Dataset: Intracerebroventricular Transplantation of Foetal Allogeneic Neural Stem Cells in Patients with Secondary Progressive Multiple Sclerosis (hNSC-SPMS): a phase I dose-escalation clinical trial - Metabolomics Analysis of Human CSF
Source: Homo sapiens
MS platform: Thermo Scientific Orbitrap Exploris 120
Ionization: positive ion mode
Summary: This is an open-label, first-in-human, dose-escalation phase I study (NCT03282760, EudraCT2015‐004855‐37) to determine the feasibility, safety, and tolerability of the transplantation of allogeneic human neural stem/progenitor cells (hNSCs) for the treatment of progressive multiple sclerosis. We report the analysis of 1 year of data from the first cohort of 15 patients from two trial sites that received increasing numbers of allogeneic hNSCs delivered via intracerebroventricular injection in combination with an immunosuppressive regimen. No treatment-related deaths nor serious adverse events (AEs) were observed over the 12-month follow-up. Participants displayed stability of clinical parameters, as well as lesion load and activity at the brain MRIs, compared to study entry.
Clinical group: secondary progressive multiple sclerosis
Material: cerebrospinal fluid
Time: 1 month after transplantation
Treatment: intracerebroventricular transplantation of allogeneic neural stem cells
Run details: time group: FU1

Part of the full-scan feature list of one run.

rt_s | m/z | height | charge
41 | 337.905 | 1.1e5 | -
41 | 164.029 | 7.3e5 | -
41 | 554.799 | 7.2e5 | -
41 | 145.049 | 7.0e5 | -
41 | 90.055 | 6.6e5 | -
41 | 263.074 | 6.0e5 | -
41 | 614.754 | 5.1e5 | -
41 | 550.805 | 4.6e5 | -
41 | 608.763 | 4.4e5 | -
41 | 436.884 | 4.0e5 | -
41 | 263.027 | 2.0e5 | -
41 | 908.738 | 1.1e5 | -
42 | 231.145 | 5.0e5 | -
42 | 499.033 | 4.8e5 | -
42 | 127.039 | 4.1e5 | -
42 | 119.086 | 3.8e5 | -
42 | 263.008 | 3.5e5 | -
42 | 211.019 | 3.2e5 | -
42 | 616.948 | 2.9e5 | -
42 | 276.119 | 2.7e5 | -
42 | 103.039 | 2.5e5 | -
42 | 117.055 | 2.4e5 | -
42 | 501.030 | 2.4e5 | -
42 | 614.951 | 2.2e5 | -
42 | 429.062 | 2.0e5 | -
42 | 233.063 | 1.9e5 | -
42 | 163.060 | 1.3e5 | -
42 | 277.089 | 1.2e5 | -
42 | 332.095 | 7.2e5 | 1
42 | 249.156 | 6.3e5 | -
42 | 238.967 | 5.5e5 | -
42 | 354.077 | 4.4e5 | -
42 | 310.113 | 4.3e5 | -
42 | 129.066 | 3.3e5 | -
42 | 228.122 | 2.8e5 | -
42 | 87.044 | 2.1e5 | -
42 | 133.074 | 2.1e5 | -
42 | 99.044 | 1.9e5 | -
42 | 335.095 | 1.9e5 | -
42 | 138.055 | 1.2e5 | -
